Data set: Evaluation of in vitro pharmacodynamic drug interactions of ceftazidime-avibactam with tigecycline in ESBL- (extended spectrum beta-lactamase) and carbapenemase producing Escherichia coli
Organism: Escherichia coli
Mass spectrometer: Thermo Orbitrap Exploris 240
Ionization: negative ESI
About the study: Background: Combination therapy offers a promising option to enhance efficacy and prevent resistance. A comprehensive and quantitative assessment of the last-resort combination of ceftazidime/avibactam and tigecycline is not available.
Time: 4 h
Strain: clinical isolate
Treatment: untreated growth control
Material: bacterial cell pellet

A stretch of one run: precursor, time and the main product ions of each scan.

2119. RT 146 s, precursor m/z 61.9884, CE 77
ions <- data.frame(mz = c(45.9935, 61.9885),
  intensity = c(68, 1000))

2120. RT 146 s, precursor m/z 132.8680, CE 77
ions <- data.frame(mz = c(87.0764, 132.8681),
  intensity = c(8, 1000))

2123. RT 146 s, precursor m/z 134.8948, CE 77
ions <- data.frame(mz = c(65.0146, 66.0098, 92.0256, 99.9259, 134.8947),
  intensity = c(97, 46, 464, 140, 1000))

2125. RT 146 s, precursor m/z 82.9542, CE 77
ions <- data.frame(mz = c(40.0067, 40.0193, 41.0146, 41.9986, 66.9593, 68.0019, 82.9543),
  intensity = c(36, 42, 300, 70, 107, 40, 1000))

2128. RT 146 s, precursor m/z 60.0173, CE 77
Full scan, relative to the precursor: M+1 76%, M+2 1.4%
ions <- data.frame(mz = c(59.0139, 60.0173),
  intensity = c(5, 1000))

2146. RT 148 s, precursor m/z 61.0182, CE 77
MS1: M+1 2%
ions <- data.frame(mz = c(61.0182),
  intensity = c(1000))

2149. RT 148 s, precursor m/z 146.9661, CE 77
ions <- data.frame(mz = c(47.0293, 49.9163, 61.9885, 73.9950, 120.0567),
  intensity = c(34, 30, 1000, 34, 40))

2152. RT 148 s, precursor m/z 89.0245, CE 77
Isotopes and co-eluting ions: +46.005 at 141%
ions <- data.frame(mz = c(43.0192, 46.1122, 89.0247),
  intensity = c(274, 166, 1000))

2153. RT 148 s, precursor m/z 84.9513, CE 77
ions <- data.frame(mz = c(41.9326, 44.0322, 68.9564, 84.9513),
  intensity = c(54, 56, 116, 1000))

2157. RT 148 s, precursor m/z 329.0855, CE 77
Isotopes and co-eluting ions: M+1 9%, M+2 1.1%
ions <- data.frame(mz = c(61.9885, 155.1225),
  intensity = c(1000, 277))

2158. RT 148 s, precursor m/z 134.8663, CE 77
ions <- data.frame(mz = c(65.0149, 66.0099, 92.0257, 99.9263, 134.8657),
  intensity = c(35, 9, 130, 44, 1000))

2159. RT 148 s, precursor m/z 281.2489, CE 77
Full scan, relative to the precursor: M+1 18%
ions <- data.frame(mz = c(63.2890, 281.2496),
  intensity = c(64, 1000))

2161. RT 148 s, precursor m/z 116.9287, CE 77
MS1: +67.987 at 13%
ions <- data.frame(mz = c(49.2438, 61.5977, 71.0499, 71.8196, 98.7193, 99.9260, 112.3587, 116.9287),
  intensity = c(31, 30, 27, 32, 26, 399, 26, 1000))

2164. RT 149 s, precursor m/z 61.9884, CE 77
ions <- data.frame(mz = c(45.9935, 61.9885),
  intensity = c(67, 1000))

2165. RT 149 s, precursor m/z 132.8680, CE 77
ions <- data.frame(mz = c(65.0146, 122.9516, 132.8681),
  intensity = c(21, 9, 1000))

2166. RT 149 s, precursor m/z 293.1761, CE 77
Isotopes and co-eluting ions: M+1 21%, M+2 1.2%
ions <- data.frame(mz = c(71.0140, 96.9603, 192.1160, 220.1469, 221.1549, 236.1057, 236.1339, 246.9564, 274.8808, 293.1790),
  intensity = c(64, 38, 81, 505, 1000, 562, 44, 32, 75, 43))

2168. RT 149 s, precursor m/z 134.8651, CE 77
ions <- data.frame(mz = c(65.0147, 66.0097, 75.0241, 92.0256, 99.9261, 111.8542, 134.8656),
  intensity = c(33, 13, 9, 115, 29, 9, 1000))

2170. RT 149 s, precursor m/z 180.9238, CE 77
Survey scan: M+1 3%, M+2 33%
ions <- data.frame(mz = c(68.7854, 83.0252, 92.9775, 180.9236),
  intensity = c(114, 1000, 161, 254))

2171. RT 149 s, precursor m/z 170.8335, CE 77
ions <- data.frame(mz = c(46.0568, 75.0217, 88.8651, 97.9407, 170.8335),
  intensity = c(204, 230, 203, 227, 1000))

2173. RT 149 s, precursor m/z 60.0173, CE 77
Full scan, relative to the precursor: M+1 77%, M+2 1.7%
ions <- data.frame(mz = c(59.9855, 60.0173),
  intensity = c(5, 1000))

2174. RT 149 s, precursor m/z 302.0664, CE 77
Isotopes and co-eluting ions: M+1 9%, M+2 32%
ions <- data.frame(mz = c(56.2494, 56.6245, 76.7364, 159.3679, 169.2372, 269.5623),
  intensity = c(917, 827, 969, 858, 1000, 937))

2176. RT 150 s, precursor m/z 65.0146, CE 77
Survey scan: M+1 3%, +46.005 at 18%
ions <- data.frame(mz = c(48.3883, 65.0146),
  intensity = c(17, 1000))

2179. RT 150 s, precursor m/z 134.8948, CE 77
ions <- data.frame(mz = c(65.0147, 66.0099, 92.0256, 99.9261, 134.8946),
  intensity = c(109, 74, 539, 182, 1000))

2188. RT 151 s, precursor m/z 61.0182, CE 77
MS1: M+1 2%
ions <- data.frame(mz = c(61.0182),
  intensity = c(1000))

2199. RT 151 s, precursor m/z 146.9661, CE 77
ions <- data.frame(mz = c(45.9935, 61.9885),
  intensity = c(51, 1000))

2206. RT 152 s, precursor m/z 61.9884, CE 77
ions <- data.frame(mz = c(45.9935, 61.9885),
  intensity = c(66, 1000))

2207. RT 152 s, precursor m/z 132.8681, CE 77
ions <- data.frame(mz = c(106.0419, 132.8681),
  intensity = c(10, 1000))

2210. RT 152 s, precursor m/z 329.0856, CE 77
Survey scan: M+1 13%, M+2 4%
ions <- data.frame(mz = c(61.9887, 170.0553, 171.3637, 247.5977),
  intensity = c(899, 767, 916, 1000))

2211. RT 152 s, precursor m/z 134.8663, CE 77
ions <- data.frame(mz = c(44.9537, 60.0927, 65.0146, 66.0098, 80.9650, 83.0692, 92.0257, 99.9261, 134.8657),
  intensity = c(8, 7, 30, 12, 11, 8, 107, 36, 1000))

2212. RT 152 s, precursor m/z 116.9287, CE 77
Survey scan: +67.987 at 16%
ions <- data.frame(mz = c(40.5750, 49.6015, 75.1686, 83.6690, 99.9260, 116.9287),
  intensity = c(31, 30, 28, 33, 488, 1000))

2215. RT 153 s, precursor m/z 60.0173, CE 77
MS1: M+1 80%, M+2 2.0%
ions <- data.frame(mz = c(60.0173),
  intensity = c(1000))

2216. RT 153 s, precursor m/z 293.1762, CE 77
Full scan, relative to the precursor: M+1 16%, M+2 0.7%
ions <- data.frame(mz = c(71.0141, 96.9606, 192.1160, 214.9139, 220.1472, 221.1549, 236.1055, 274.8808, 293.1804),
  intensity = c(67, 33, 71, 33, 554, 1000, 588, 79, 50))

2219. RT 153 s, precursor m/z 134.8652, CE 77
ions <- data.frame(mz = c(65.0146, 66.0099, 80.9654, 92.0255, 99.9258, 134.8656),
  intensity = c(39, 16, 17, 168, 27, 1000))

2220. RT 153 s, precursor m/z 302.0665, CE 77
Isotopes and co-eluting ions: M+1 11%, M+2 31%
ions <- data.frame(mz = c(54.8901, 71.7600, 84.5988, 107.8237, 123.5855),
  intensity = c(888, 922, 855, 1000, 876))

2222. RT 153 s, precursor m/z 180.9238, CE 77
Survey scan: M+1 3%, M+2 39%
ions <- data.frame(mz = c(41.0146, 83.0252, 92.9775, 112.9231, 180.9240),
  intensity = c(200, 1000, 201, 156, 273))

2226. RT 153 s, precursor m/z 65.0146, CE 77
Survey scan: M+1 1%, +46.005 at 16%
ions <- data.frame(mz = c(45.5928, 65.0146),
  intensity = c(15, 1000))

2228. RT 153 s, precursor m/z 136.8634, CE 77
ions <- data.frame(mz = c(99.9260, 136.8630),
  intensity = c(45, 1000))

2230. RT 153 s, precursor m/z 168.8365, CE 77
ions <- data.frame(mz = c(58.6822, 85.2943, 85.9132, 93.7918, 100.2810, 111.7033, 168.8369),
  intensity = c(212, 223, 227, 236, 253, 284, 1000))

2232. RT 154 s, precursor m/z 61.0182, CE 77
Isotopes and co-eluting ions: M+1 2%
ions <- data.frame(mz = c(61.0182),
  intensity = c(1000))

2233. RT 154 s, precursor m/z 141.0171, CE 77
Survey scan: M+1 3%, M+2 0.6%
ions <- data.frame(mz = c(59.0139),
  intensity = c(1000))
